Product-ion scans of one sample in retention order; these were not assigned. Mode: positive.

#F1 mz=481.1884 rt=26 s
Mass, Relative
481.189, 999
421.169, 60
463.173, 52
120.079, 39
166.085, 25
422.176, 19
301.131, 16
464.176, 14
249.085, 13
361.150, 13
478.180, 13
320.134, 12
433.166, 12
150.053, 10

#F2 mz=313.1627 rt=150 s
Mass, Relative
311.159, 999
211.106, 344
193.098, 218
212.113, 103
112.040, 83
293.150, 79
111.057, 57
294.157, 52
149.070, 50
214.091, 42
120.079, 32
236.090, 31

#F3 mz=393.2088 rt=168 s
Mass, Relative
393.209, 999
136.074, 123
128.070, 60
120.080, 51
86.097, 50
137.058, 46
199.082, 45
110.068, 44
277.087, 35
306.978, 35
207.132, 35
159.090, 33
226.119, 33

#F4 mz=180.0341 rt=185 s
Mass, Relative
165.011, 999
137.016, 579
180.034, 260
106.064, 162
139.061, 144
107.071, 131
166.016, 98
167.006, 82
152.071, 58
108.078, 49
77.039, 48
164.990, 47

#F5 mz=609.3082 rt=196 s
Mass, Relative
609.309, 999
592.384, 141
593.382, 66
606.227, 25
607.255, 24
136.073, 20
169.096, 20
592.317, 20
239.086, 20
544.249, 17
144.081, 17
240.129, 17
393.138, 17
86.095, 17

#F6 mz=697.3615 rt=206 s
Mass, Relative
697.361, 999
695.302, 43
215.137, 28
694.291, 25
227.176, 25
401.203, 25
147.077, 24
133.083, 24
325.164, 24
70.066, 22
305.148, 22

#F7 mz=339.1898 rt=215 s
Mass, Relative
164.069, 999
136.076, 345
182.081, 201
165.070, 113
124.075, 97
122.057, 51
165.046, 50
175.084, 46
323.116, 44
96.045, 44
137.079, 41
146.062, 37
150.056, 36
181.096, 35

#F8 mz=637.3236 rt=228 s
Mass, Relative
344.173, 999
637.323, 420
343.165, 380
345.176, 223
469.257, 180
512.239, 136
470.262, 70
513.241, 44

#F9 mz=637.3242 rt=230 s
Mass, Relative
344.173, 999
637.323, 414
343.164, 354
345.176, 232
469.256, 203
512.239, 128
470.261, 70
513.244, 46
634.341, 33

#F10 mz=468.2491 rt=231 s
Mass, Relative
344.172, 999
345.174, 310
156.077, 242
343.164, 201
110.070, 170
468.248, 109
466.287, 93
285.159, 84
180.103, 65
346.175, 58
422.298, 45
380.201, 43
272.142, 43
466.190, 42

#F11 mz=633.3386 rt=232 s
Mass, Relative
633.338, 999
344.172, 229
630.328, 144
343.166, 84
631.337, 57
630.831, 56
180.101, 42
631.254, 41
136.074, 36
512.237, 35
469.251, 32
261.132, 31
344.121, 26
129.101, 23

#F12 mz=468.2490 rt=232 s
Mass, Relative
345.180, 999
344.173, 640
156.075, 319
110.070, 199
346.183, 142
166.086, 142
180.101, 101
343.162, 87
285.161, 87
126.091, 85
466.289, 66
152.070, 65
120.080, 43
178.085, 39

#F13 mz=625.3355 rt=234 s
Mass, Relative
622.029, 999
623.033, 232
540.006, 108
477.989, 45
558.018, 36

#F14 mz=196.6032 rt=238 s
Mass, Relative
108.044, 999
92.049, 573
125.047, 486
91.053, 478
93.057, 473
156.010, 332
109.048, 102
105.071, 85
185.038, 84
129.068, 80
80.048, 77
158.026, 76
65.040, 71
76.030, 63

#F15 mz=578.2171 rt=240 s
Mass, Relative
404.194, 999
405.199, 300
84.080, 252
156.011, 221
421.195, 150
200.143, 120
295.129, 105
387.193, 95
388.198, 89
403.182, 72
560.208, 66
248.128, 61
334.130, 56
422.201, 49

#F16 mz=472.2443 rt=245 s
Mass, Relative
180.102, 999
347.160, 186
303.169, 161
181.104, 83
469.308, 82
168.064, 58
124.077, 58
345.144, 52
166.088, 47
304.172, 35
346.138, 33
232.100, 33
369.198, 32

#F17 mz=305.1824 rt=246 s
Mass, Relative
140.051, 999
91.053, 243
171.094, 216
131.084, 209
180.103, 182
127.049, 168
141.053, 159
117.070, 131
138.037, 91
153.064, 91
145.094, 74
252.174, 71
143.081, 70
157.102, 69

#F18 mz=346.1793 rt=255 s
Mass, Relative
246.127, 999
346.179, 575
247.131, 141
83.049, 40
164.039, 31

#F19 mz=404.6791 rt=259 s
Mass, Relative
98.004, 999
127.049, 661
214.117, 378
312.140, 208
116.016, 201
377.188, 201
107.049, 184
197.092, 139
268.103, 137
187.090, 136
156.049, 134
91.053, 127
250.156, 123
100.075, 117

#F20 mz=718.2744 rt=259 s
Mass, Relative
562.233, 999
113.059, 513
326.043, 289
262.083, 288
563.232, 244
718.272, 209
152.070, 176
564.232, 87
69.033, 84
715.306, 75
411.132, 72
263.085, 67
588.219, 65
716.325, 63

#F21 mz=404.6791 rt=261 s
Mass, Relative
98.005, 999
250.159, 533
214.119, 355
197.091, 305
127.049, 297
100.074, 201
156.045, 144
251.162, 110
117.071, 101
187.089, 95
146.095, 94
116.015, 89
215.123, 74
131.084, 68

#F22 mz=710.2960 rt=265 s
Mass, Relative
689.311, 999
690.313, 448
604.262, 419
554.253, 378
392.200, 295
707.324, 272
100.074, 225
671.299, 203
586.254, 190
691.317, 183
318.062, 180
113.058, 156
180.102, 153
708.333, 145

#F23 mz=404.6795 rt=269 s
Mass, Relative
98.005, 999
127.049, 544
214.118, 269
361.191, 239
116.015, 235
197.091, 167
131.085, 154
91.053, 136
304.142, 109
117.069, 109
100.075, 102
172.042, 90
252.174, 83
203.083, 82

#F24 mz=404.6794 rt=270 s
Mass, Relative
98.005, 999
127.049, 546
214.118, 270
116.015, 239
361.190, 228
131.084, 172
197.092, 158
100.075, 119
91.053, 116
304.142, 111
117.069, 103
172.041, 90
203.084, 89
252.174, 78

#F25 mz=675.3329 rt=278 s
Mass, Relative
675.333, 999
588.265, 927
589.266, 318
100.075, 275
266.150, 243
196.108, 220
590.269, 110
151.086, 108
473.255, 97
524.244, 76
393.163, 74
153.064, 61
288.055, 59
349.175, 55

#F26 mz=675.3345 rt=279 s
Mass, Relative
588.264, 999
675.331, 968
589.267, 433
266.150, 305
100.074, 215
196.108, 197
473.252, 152
151.085, 124
250.158, 114
590.267, 104
392.200, 84
393.163, 76
474.258, 71
156.010, 70

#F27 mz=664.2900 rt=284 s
Mass, Relative
392.200, 999
508.249, 407
113.059, 390
156.011, 377
272.058, 336
490.236, 313
393.201, 266
254.047, 235
241.099, 219
69.033, 202
263.174, 148
509.250, 119
202.158, 105
491.239, 85

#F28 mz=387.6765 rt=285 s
Mass, Relative
98.005, 999
116.016, 222
127.049, 192
140.053, 192
252.178, 163
100.077, 156
98.058, 151
131.084, 143
224.133, 140
91.054, 133
238.159, 132
214.118, 125
249.084, 121
166.094, 114

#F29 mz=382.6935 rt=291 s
Mass, Relative
140.052, 999
127.050, 762
98.006, 644
131.084, 294
171.095, 278
214.118, 269
197.092, 258
91.053, 246
361.191, 241
100.074, 238
116.015, 236
117.069, 196
157.133, 196
252.176, 178

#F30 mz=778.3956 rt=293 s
Mass, Relative
590.297, 999
591.301, 402
608.308, 325
609.311, 128
448.259, 120
778.398, 92
606.275, 81
592.303, 72
503.228, 46
449.262, 39
760.389, 32
607.276, 31
491.267, 30
361.189, 30

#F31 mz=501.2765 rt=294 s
Mass, Relative
331.189, 999
331.691, 449
140.052, 396
171.094, 318
448.260, 235
127.049, 220
214.117, 210
288.154, 106
449.261, 104
131.082, 97
172.099, 93
332.192, 89
100.075, 82
361.195, 76

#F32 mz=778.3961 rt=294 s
Mass, Relative
590.298, 999
608.310, 474
591.301, 390
606.274, 202
448.260, 180
775.367, 164
609.314, 158
778.396, 106
592.304, 95
776.379, 73
607.275, 67
214.116, 63
491.266, 59
100.074, 56

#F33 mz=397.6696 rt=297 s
Mass, Relative
98.004, 999
155.026, 274
138.036, 249
169.078, 208
268.111, 204
195.057, 191
140.052, 169
171.075, 160
156.045, 156
252.175, 151
289.154, 138
127.048, 137
187.089, 128
229.132, 114

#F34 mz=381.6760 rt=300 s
Mass, Relative
98.005, 999
127.049, 600
116.015, 316
361.188, 270
131.084, 261
214.118, 249
140.051, 206
100.075, 175
126.037, 165
117.069, 163
197.090, 154
91.052, 153
260.105, 121
252.175, 119

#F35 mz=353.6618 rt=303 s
Mass, Relative
140.051, 999
98.005, 628
171.094, 283
252.173, 177
127.049, 135
131.084, 116
141.054, 106
91.053, 88
117.069, 80
120.079, 52
172.097, 39
253.176, 37
157.098, 36
99.056, 35

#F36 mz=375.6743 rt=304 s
Mass, Relative
140.052, 999
98.005, 651
171.094, 362
127.049, 284
116.015, 147
252.173, 135
131.084, 130
91.053, 122
361.189, 96
117.068, 92
141.055, 88
145.096, 82
143.082, 75
159.021, 56

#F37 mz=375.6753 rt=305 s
Mass, Relative
140.051, 999
98.005, 719
171.094, 310
127.049, 273
116.015, 172
91.053, 148
131.085, 147
252.173, 119
117.069, 102
141.054, 97
145.096, 81
361.189, 75
143.082, 74
159.021, 62

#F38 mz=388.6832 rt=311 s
Mass, Relative
98.005, 999
127.049, 811
140.052, 657
116.015, 511
214.117, 306
361.190, 255
171.094, 232
197.091, 202
91.053, 191
131.084, 185
304.140, 174
117.069, 156
100.075, 152
156.010, 144

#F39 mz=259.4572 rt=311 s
Mass, Relative
140.051, 999
116.015, 547
98.005, 297
91.053, 217
127.049, 165
159.021, 151
171.093, 118
117.069, 100
129.069, 86
131.084, 80
141.055, 62
100.074, 61
70.994, 52
99.015, 52

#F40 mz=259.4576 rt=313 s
Mass, Relative
140.052, 999
116.015, 590
98.005, 319
91.053, 219
127.049, 179
159.021, 170
129.068, 113
171.094, 110
117.069, 96
141.055, 90
100.075, 83
99.014, 75
131.085, 63
70.994, 62

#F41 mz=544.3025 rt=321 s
Mass, Relative
162.111, 999
156.011, 332
392.197, 152
241.100, 88
485.229, 87
113.058, 78
163.115, 67
341.189, 63
69.033, 54
202.157, 51
383.198, 36
103.038, 32
120.080, 31

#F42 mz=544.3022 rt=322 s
Mass, Relative
162.111, 999
156.010, 633
392.199, 355
241.101, 179
113.059, 167
485.233, 128
69.033, 119
120.079, 77
163.113, 67
341.185, 59
103.038, 55
200.146, 51
108.042, 49
383.197, 45

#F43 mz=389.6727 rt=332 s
Mass, Relative
98.005, 999
140.051, 786
197.073, 519
171.093, 253
252.114, 219
198.080, 203
252.172, 164
138.036, 143
171.075, 139
127.048, 86
117.067, 81
91.053, 78
131.085, 71
141.054, 65

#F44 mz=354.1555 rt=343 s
Mass, Relative
140.052, 999
98.004, 540
171.094, 225
197.072, 165
252.172, 138
117.067, 84
141.053, 75
131.085, 66
91.052, 62
116.013, 50
143.085, 46
70.994, 39
142.047, 36
120.080, 34

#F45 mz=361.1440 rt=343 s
Mass, Relative
140.052, 999
98.005, 401
171.094, 201
197.074, 109
252.173, 102
131.083, 76
141.054, 69
91.053, 66
117.068, 54
120.079, 31
129.069, 30

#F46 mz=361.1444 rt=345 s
Mass, Relative
140.052, 999
98.005, 526
171.094, 208
252.173, 99
91.053, 97
131.083, 86
141.055, 78
117.069, 71
197.073, 55
99.009, 50
120.080, 40
70.993, 32
100.001, 30

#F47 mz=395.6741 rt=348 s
Mass, Relative
140.052, 999
98.004, 783
197.074, 521
183.075, 297
171.095, 270
252.116, 211
153.064, 176
131.083, 135
252.171, 130
211.069, 121
228.096, 117
353.163, 117
114.054, 90
99.007, 88

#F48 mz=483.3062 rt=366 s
Mass, Relative
483.307, 999
333.238, 215
334.243, 45
165.089, 31
229.121, 27
481.295, 26
135.116, 25
205.124, 25
197.134, 23
481.338, 23
335.256, 21

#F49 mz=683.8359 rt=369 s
Mass, Relative
98.005, 999
140.051, 535
171.096, 381
678.383, 99
252.175, 82
138.036, 81
378.217, 81
410.185, 81
187.088, 74
361.187, 72
679.385, 71
169.079, 71
117.067, 61
576.797, 57

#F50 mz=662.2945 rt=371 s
Mass, Relative
113.058, 999
171.094, 762
519.203, 642
140.051, 637
506.251, 530
69.033, 478
604.254, 383
98.005, 277
197.073, 235
489.249, 229
605.262, 219
252.175, 214
446.243, 207
213.047, 202

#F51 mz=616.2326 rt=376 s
Mass, Relative
540.009, 999
558.010, 366
477.978, 341
616.229, 263
415.967, 204
475.990, 194
455.983, 187
393.971, 183
551.198, 181
413.975, 159
538.206, 156
245.934, 127

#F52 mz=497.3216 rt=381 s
Mass, Relative
497.322, 999
333.241, 269
334.245, 68
495.308, 62
156.010, 57
109.100, 33
108.043, 31
131.086, 26
189.160, 26
392.193, 23
202.158, 20
263.176, 20

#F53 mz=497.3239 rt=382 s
Mass, Relative
497.324, 999
333.237, 247
334.243, 128
156.011, 103
495.267, 73
241.099, 48
337.271, 37
128.948, 36

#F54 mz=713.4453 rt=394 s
Mass, Relative
713.443, 999

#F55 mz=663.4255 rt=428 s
Mass, Relative
663.429, 999
605.423, 71
661.425, 32

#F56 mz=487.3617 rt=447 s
Mass, Relative
487.359, 999
375.169, 232
319.110, 174
485.339, 80
293.181, 72
299.198, 50
263.048, 48
235.209, 47

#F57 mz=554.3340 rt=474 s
Mass, Relative
185.990, 999
124.936, 725
554.332, 610
167.981, 108
142.945, 61
104.870, 54

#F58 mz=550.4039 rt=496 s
Mass, Relative
142.025, 999
355.069, 170
547.398, 125
223.066, 124
267.002, 120
156.008, 103
135.114, 94
281.047, 94
392.199, 79
109.099, 77
225.041, 69
201.164, 66
164.009, 63
113.058, 62

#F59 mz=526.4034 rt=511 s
Mass, Relative
142.026, 999
383.369, 133
163.150, 76
136.119, 61
184.886, 53
121.099, 52

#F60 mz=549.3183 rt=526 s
Mass, Relative
549.317, 999
547.399, 420
325.236, 152
142.025, 88
156.010, 87
392.206, 74
164.006, 66
241.101, 65
281.168, 47
184.881, 44
108.048, 42

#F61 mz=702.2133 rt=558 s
Mass, Relative
524.502, 999
542.511, 480
355.069, 402
525.510, 254
270.276, 251
252.268, 219
223.064, 194
281.049, 168
266.997, 140
371.105, 107
356.067, 102
285.008, 98
430.092, 98
271.282, 85

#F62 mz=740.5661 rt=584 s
Mass, Relative
740.566, 999
281.050, 98
429.332, 77
299.064, 68
616.496, 52
147.064, 50
341.019, 49
221.083, 47
149.045, 47
355.069, 46
415.036, 39
738.544, 37
342.015, 34
359.029, 31

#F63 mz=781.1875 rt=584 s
Mass, Relative
781.187, 999
357.067, 119
356.072, 79
355.069, 69
341.011, 41
299.060, 39
266.996, 37
429.332, 33
225.062, 29
429.084, 29
430.087, 28
361.025, 23
779.521, 23
285.007, 23

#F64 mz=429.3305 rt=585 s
Mass, Relative
429.331, 999
165.091, 128
177.091, 34
149.093, 31
166.094, 26
205.119, 21
135.081, 20
163.113, 19
427.303, 19
191.104, 19
233.154, 18
192.112, 15
219.136, 12
97.099, 11

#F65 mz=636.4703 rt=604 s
Mass, Relative
578.511, 999
579.515, 429
576.494, 110
577.505, 74
580.514, 68
80.948, 60
633.152, 58
346.210, 47
633.507, 47
634.150, 43
565.493, 41
145.059, 38
634.421, 35
578.430, 32

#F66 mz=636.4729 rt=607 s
Mass, Relative
578.511, 999
579.515, 396
576.498, 124
357.277, 79
577.498, 59
565.495, 50
580.521, 46
80.947, 44
566.497, 40
358.287, 40
634.509, 32
634.148, 31

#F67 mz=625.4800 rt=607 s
Mass, Relative
622.029, 999
623.032, 316
540.006, 149
625.478, 139
477.988, 65
558.017, 47
623.460, 43
564.495, 40
393.969, 39
541.010, 35
330.217, 33
455.981, 30

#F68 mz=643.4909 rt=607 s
Mass, Relative
578.513, 999
579.514, 307
643.496, 197
641.471, 85
576.497, 45
580.524, 37

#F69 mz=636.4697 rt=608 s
Mass, Relative
578.511, 999
579.515, 458
357.280, 111
576.497, 88
580.518, 55
358.282, 43
80.948, 40
577.496, 34

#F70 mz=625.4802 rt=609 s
Mass, Relative
622.028, 999
623.032, 335
625.477, 129
540.004, 123
477.991, 69
558.018, 46
623.464, 46
393.971, 46
475.995, 36
541.010, 34

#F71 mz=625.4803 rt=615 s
Mass, Relative
622.028, 999
625.479, 406
623.032, 294
540.007, 131
623.464, 59
393.970, 53
477.991, 48
475.994, 40
261.147, 36
558.016, 36
332.232, 33
455.988, 30

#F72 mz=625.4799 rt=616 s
Mass, Relative
622.029, 999
625.481, 579
623.032, 311
540.006, 138
623.467, 93
261.146, 78
558.014, 60
477.987, 54
332.233, 53
475.991, 45
455.987, 41
457.365, 37
393.972, 31

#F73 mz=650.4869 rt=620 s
Mass, Relative
592.528, 999
593.530, 427
647.513, 140
648.107, 124
648.435, 82
648.771, 73
594.538, 73
617.454, 61
647.448, 40
648.523, 39
80.946, 37
590.506, 37
324.201, 37

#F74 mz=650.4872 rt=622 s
Mass, Relative
592.528, 999
593.531, 370
608.420, 165
647.514, 81
594.533, 80
648.104, 75
648.442, 68
80.947, 65
648.777, 56
617.450, 55
590.512, 43
648.534, 39
609.428, 35
591.518, 31

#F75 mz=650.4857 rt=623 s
Mass, Relative
592.528, 999
593.530, 512
608.420, 283
647.522, 245
617.451, 173
648.435, 109
590.506, 91
648.113, 88
324.205, 77
594.531, 74
591.519, 65
648.781, 63
609.440, 57
615.436, 46

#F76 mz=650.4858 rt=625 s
Mass, Relative
592.528, 999
593.529, 357
647.517, 276
594.532, 83
617.448, 83
80.947, 79
648.105, 69
648.532, 64
608.417, 57
615.436, 57
648.438, 55
618.456, 53
590.518, 38
579.505, 36

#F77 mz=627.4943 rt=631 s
Mass, Relative
627.497, 999
625.482, 779
309.257, 182
355.261, 160
625.396, 155
337.253, 94
624.035, 81
145.099, 56
560.507, 54
199.145, 40
229.154, 40
624.466, 37
310.263, 36
233.150, 30

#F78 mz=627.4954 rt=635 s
Mass, Relative
627.495, 999
625.481, 659
560.502, 564
561.504, 172
625.392, 82
624.031, 51
562.506, 36
355.072, 31
624.487, 27
625.603, 23

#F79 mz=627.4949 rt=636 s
Mass, Relative
627.494, 999
625.483, 515
560.500, 473
561.505, 198
625.390, 119
562.512, 37
624.039, 30
332.231, 25
625.301, 25
370.226, 18
261.147, 16

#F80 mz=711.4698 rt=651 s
Mass, Relative
675.493, 999
676.495, 436
607.395, 295
653.516, 289
551.331, 245
663.451, 233
495.271, 210
80.946, 158
709.161, 129
654.516, 128
664.457, 125
419.253, 122
608.389, 122
552.327, 107

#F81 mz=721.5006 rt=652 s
Mass, Relative
685.437, 999
675.494, 262
676.497, 119
686.442, 97
419.253, 37

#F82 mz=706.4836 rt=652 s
Mass, Relative
706.482, 999
551.328, 133
607.391, 127
663.454, 123
495.266, 119
703.519, 79
552.334, 60
664.455, 44
608.393, 42
496.267, 36
675.493, 26
420.263, 26
104.106, 16
383.136, 15

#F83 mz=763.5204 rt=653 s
Mass, Relative
101.070, 999
701.512, 194
702.516, 141
102.074, 117
703.516, 52
760.464, 52
706.486, 45
706.156, 44
760.547, 43
761.469, 38
706.820, 35
419.252, 34
761.559, 30

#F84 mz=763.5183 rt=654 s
Mass, Relative
101.070, 999
701.514, 125
702.516, 102
760.559, 41
102.074, 40
761.470, 39
706.147, 34
706.480, 31
761.552, 31
706.817, 30

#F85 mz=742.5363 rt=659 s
Mass, Relative
742.536, 999
460.280, 187
461.282, 67
740.173, 34
701.508, 34
740.505, 29
702.516, 27
740.847, 20
609.480, 16
739.594, 15
675.524, 14
740.451, 14
703.524, 14
725.508, 12

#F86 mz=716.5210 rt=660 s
Mass, Relative
716.521, 999
460.281, 272
461.283, 81
649.535, 68
713.443, 56
714.456, 39
409.261, 22
577.543, 20
675.503, 17
713.568, 16
650.548, 15
355.065, 14
462.291, 13
163.003, 13

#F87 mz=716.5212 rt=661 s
Mass, Relative
716.522, 999
460.281, 227
461.282, 57
714.449, 23
713.441, 23
409.273, 14
649.537, 12
467.318, 11
467.818, 11
555.382, 10

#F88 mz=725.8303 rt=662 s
Mass, Relative
725.828, 999
685.432, 486
686.443, 178
687.441, 51
609.489, 43
689.517, 28
722.228, 27
722.470, 25
706.484, 24
722.985, 22

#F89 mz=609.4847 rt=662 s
Mass, Relative
609.487, 999
316.237, 379
317.239, 126
402.236, 55

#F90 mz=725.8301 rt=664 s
Mass, Relative
725.830, 999
685.439, 181
686.443, 101
722.480, 35
610.490, 32
722.735, 29
438.793, 21
667.533, 20
467.311, 19
316.235, 19
438.289, 19
609.484, 18

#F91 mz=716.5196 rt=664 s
Mass, Relative
716.519, 999
460.285, 223
713.435, 102
714.451, 80
554.365, 74
461.280, 69
525.355, 66
447.297, 60
460.239, 55
175.129, 53
409.263, 51
380.246, 48
467.312, 48
438.287, 44

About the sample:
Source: Homo sapiens
Mass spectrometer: maXis
Preparation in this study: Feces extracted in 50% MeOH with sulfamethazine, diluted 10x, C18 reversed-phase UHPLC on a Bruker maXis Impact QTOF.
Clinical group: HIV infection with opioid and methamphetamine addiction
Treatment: no buffer
Material: feces
Method: C18 RP-UHPLC, Bruker maXis Impact
Extract: 50% methanol
Project: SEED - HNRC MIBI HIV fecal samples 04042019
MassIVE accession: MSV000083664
